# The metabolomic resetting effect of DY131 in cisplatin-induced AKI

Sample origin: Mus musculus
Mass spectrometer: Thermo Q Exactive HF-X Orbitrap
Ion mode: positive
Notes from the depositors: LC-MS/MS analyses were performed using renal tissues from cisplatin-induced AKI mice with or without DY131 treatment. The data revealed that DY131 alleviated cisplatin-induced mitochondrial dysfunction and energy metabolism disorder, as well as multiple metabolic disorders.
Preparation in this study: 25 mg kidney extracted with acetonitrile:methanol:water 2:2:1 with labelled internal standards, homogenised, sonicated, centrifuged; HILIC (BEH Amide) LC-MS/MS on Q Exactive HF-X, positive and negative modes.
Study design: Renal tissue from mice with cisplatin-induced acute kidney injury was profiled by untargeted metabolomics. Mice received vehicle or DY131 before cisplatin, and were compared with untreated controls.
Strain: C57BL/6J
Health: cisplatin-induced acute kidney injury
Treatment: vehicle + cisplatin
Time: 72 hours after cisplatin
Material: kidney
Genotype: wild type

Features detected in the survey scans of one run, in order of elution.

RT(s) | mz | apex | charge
385 | 213.1 | 1.0e5 | -
385 | 139.1 | 8.7e4 | -
385 | 173.1 | 5.9e4 | -
385 | 256.3 | 5.1e4 | -
385 | 328.2 | 5.0e4 | -
385 | 435.2 | 4.9e4 | -
385 | 167.1 | 4.0e4 | -
385 | 183.1 | 3.4e4 | -
385 | 223.0 | 3.2e4 | -
385 | 82.1 | 1.7e4 | -
386 | 91.1 | 3.6e5 | -
386 | 180.1 | 2.3e5 | -
386 | 156.1 | 1.4e5 | -
386 | 202.0 | 8.3e4 | -
386 | 294.0 | 7.1e4 | -
386 | 430.2 | 6.3e4 | -
386 | 375.1 | 6.1e4 | -
386 | 159.1 | 4.0e4 | -
386 | 75.1 | 1.3e4 | -
387 | 168.1 | 8.1e4 | -
387 | 365.1 | 4.6e4 | -
388 | 276.1 | 3.7e5 | -
388 | 386.1 | 4.1e4 | -
388 | 297.1 | 3.7e4 | -
388 | 501.2 | 2.0e4 | -
389 | 279.1 | 3.5e5 | -
389 | 270.0 | 1.3e5 | -
389 | 182.1 | 9.0e4 | -
389 | 286.1 | 5.8e4 | -
389 | 248.1 | 5.7e4 | -
389 | 184.1 | 5.6e4 | -
389 | 150.0 | 4.8e4 | -
389 | 225.2 | 4.7e4 | -
389 | 333.2 | 3.6e4 | -
389 | 281.1 | 3.3e4 | -
389 | 224.1 | 3.1e4 | -
389 | 362.2 | 2.8e5 | -
389 | 330.2 | 1.5e5 | -
389 | 158.1 | 1.2e5 | -
389 | 273.2 | 5.2e4 | -
389 | 178.1 | 5.1e4 | -
389 | 291.1 | 4.7e4 | -
389 | 248.1 | 4.2e4 | -
389 | 142.1 | 3.9e4 | -
389 | 270.1 | 3.7e4 | -
389 | 304.1 | 1.9e4 | -
390 | 122.1 | 3.1e5 | -
390 | 160.1 | 2.7e5 | -
390 | 422.1 | 2.6e5 | -
390 | 166.1 | 2.3e5 | -
390 | 260.1 | 1.8e5 | -
390 | 194.2 | 6.2e4 | -
390 | 204.1 | 5.5e4 | -
390 | 384.1 | 4.1e4 | -
391 | 157.1 | 2.1e5 | -
391 | 206.1 | 1.4e5 | -
391 | 115.1 | 4.0e4 | -
393 | 112.1 | 3.9e5 | -
393 | 310.1 | 1.8e5 | -
393 | 95.1 | 1.4e5 | -
393 | 292.1 | 7.2e4 | -
393 | 74.1 | 3.6e4 | -
394 | 110.1 | 3.4e5 | -
394 | 242.2 | 1.6e5 | -
394 | 280.1 | 1.4e5 | -
394 | 124.1 | 7.3e4 | -
395 | 151.0 | 3.0e5 | -
395 | 203.1 | 2.3e5 | 1
395 | 359.1 | 2.0e5 | -
395 | 152.0 | 1.9e5 | -
395 | 274.1 | 1.4e5 | -
395 | 331.1 | 1.2e5 | -
395 | 527.1 | 8.7e4 | -
395 | 267.1 | 5.7e4 | -
395 | 129.6 | 5.2e4 | -
396 | 220.1 | 2.2e5 | -
396 | 187.0 | 1.0e5 | -
396 | 380.2 | 9.2e4 | -
396 | 401.1 | 5.3e4 | -
397 | 113.1 | 2.0e5 | -
397 | 236.1 | 1.6e5 | -
397 | 207.0 | 1.5e5 | -
397 | 221.0 | 1.3e5 | -
397 | 96.0 | 1.1e5 | -
397 | 109.1 | 5.3e4 | -
398 | 83.1 | 2.1e5 | -
398 | 208.1 | 1.1e5 | -
398 | 379.1 | 9.8e4 | -
398 | 212.0 | 6.3e4 | -
398 | 182.1 | 5.2e4 | -
399 | 262.1 | 2.5e5 | -
399 | 211.1 | 2.4e5 | -
399 | 88.0 | 6.6e4 | -
399 | 430.2 | 3.7e4 | -
400 | 247.1 | 2.3e5 | -
400 | 165.1 | 2.2e5 | -
400 | 141.1 | 1.8e5 | -
401 | 346.2 | 3.6e5 | -
401 | 213.1 | 1.2e5 | -
402 | 330.2 | 3.0e5 | -
402 | 216.1 | 1.6e5 | -
402 | 325.1 | 1.2e5 | -
402 | 158.1 | 7.9e4 | -
403 | 332.2 | 3.0e5 | -
403 | 362.2 | 1.9e5 | -
403 | 245.1 | 1.2e5 | -
403 | 190.1 | 2.7e5 | -
403 | 153.1 | 1.3e5 | -
407 | 166.0 | 3.9e5 | -
407 | 86.1 | 3.4e5 | -
407 | 140.0 | 3.2e5 | -
407 | 240.1 | 2.0e5 | -
409 | 233.1 | 3.9e5 | -
409 | 283.0 | 3.2e5 | -
409 | 208.2 | 3.2e5 | -
411 | 385.1 | 1.9e5 | -
411 | 232.1 | 6.0e4 | -
412 | 155.1 | 1.3e5 | -
412 | 272.1 | 8.9e4 | -
413 | 286.1 | 3.2e5 | -
413 | 175.1 | 2.3e5 | -
413 | 91.1 | 1.4e5 | -
413 | 230.1 | 1.2e5 | -
413 | 100.0 | 8.1e4 | -
413 | 382.1 | 7.2e4 | -
413 | 254.0 | 2.7e5 | -
413 | 251.1 | 2.3e5 | -
413 | 275.1 | 1.5e5 | -
413 | 113.1 | 1.2e5 | -
413 | 153.1 | 8.3e4 | -
413 | 143.1 | 5.1e4 | -
413 | 139.1 | 5.0e4 | -
414 | 320.2 | 2.6e5 | -
414 | 164.1 | 1.8e5 | -
414 | 140.0 | 1.5e5 | -
414 | 288.3 | 8.0e4 | -
414 | 269.0 | 7.8e4 | -
415 | 574.1 | 4.0e5 | -
415 | 348.2 | 3.4e5 | 1
415 | 186.1 | 1.8e5 | -
415 | 97.1 | 1.2e5 | -
415 | 376.2 | 7.5e4 | -
415 | 187.1 | 4.3e4 | -
416 | 231.1 | 2.3e5 | -
416 | 237.2 | 8.0e4 | -
416 | 265.1 | 6.0e4 | -
417 | 288.8 | 3.8e5 | -
417 | 364.1 | 2.6e5 | -
418 | 241.1 | 9.8e4 | -
418 | 109.1 | 7.2e4 | -
419 | 214.0 | 2.4e5 | -
419 | 203.1 | 1.6e5 | -
419 | 220.0 | 1.4e5 | -
419 | 420.0 | 5.9e4 | -
420 | 256.1 | 3.1e5 | -
420 | 239.1 | 6.0e4 | -
421 | 365.1 | 2.7e5 | -
421 | 192.0 | 2.0e5 | -
421 | 381.1 | 1.4e5 | -
422 | 250.1 | 3.0e5 | -
422 | 208.2 | 2.8e5 | -
422 | 225.2 | 2.1e5 | -
423 | 141.1 | 1.6e5 | -
423 | 90.1 | 1.3e5 | -
423 | 388.2 | 6.2e4 | -
423 | 139.1 | 5.8e4 | -
423 | 199.0 | 3.3e4 | -
424 | 233.1 | 1.9e5 | -
424 | 155.1 | 6.0e4 | -
424 | 359.1 | 5.6e4 | -
424 | 201.1 | 3.6e4 | -
424 | 151.1 | 3.2e4 | -
425 | 83.1 | 2.8e5 | -
425 | 358.1 | 1.1e5 | -
426 | 269.1 | 4.0e5 | -
426 | 302.2 | 9.5e4 | -
426 | 93.0 | 6.0e4 | -
427 | 348.2 | 2.9e5 | -
427 | 303.1 | 2.1e5 | -
427 | 88.0 | 1.7e5 | -
427 | 286.1 | 7.3e4 | -
427 | 158.1 | 5.6e4 | -
427 | 190.1 | 5.6e4 | -
429 | 184.1 | 3.9e5 | -
429 | 292.1 | 3.7e5 | -
429 | 263.1 | 2.3e5 | -
429 | 275.1 | 1.7e5 | -
429 | 105.1 | 4.3e4 | -
430 | 172.1 | 2.1e5 | -
430 | 236.1 | 1.3e5 | -
430 | 186.1 | 5.5e4 | -
430 | 457.1 | 5.3e4 | -
430 | 357.2 | 5.2e4 | -
430 | 139.1 | 4.3e4 | -
430 | 340.1 | 3.8e4 | -
430 | 281.1 | 2.6e4 | -
431 | 185.1 | 1.9e5 | -
431 | 233.1 | 1.8e5 | -
431 | 85.0 | 1.5e5 | -
431 | 299.1 | 1.1e5 | -
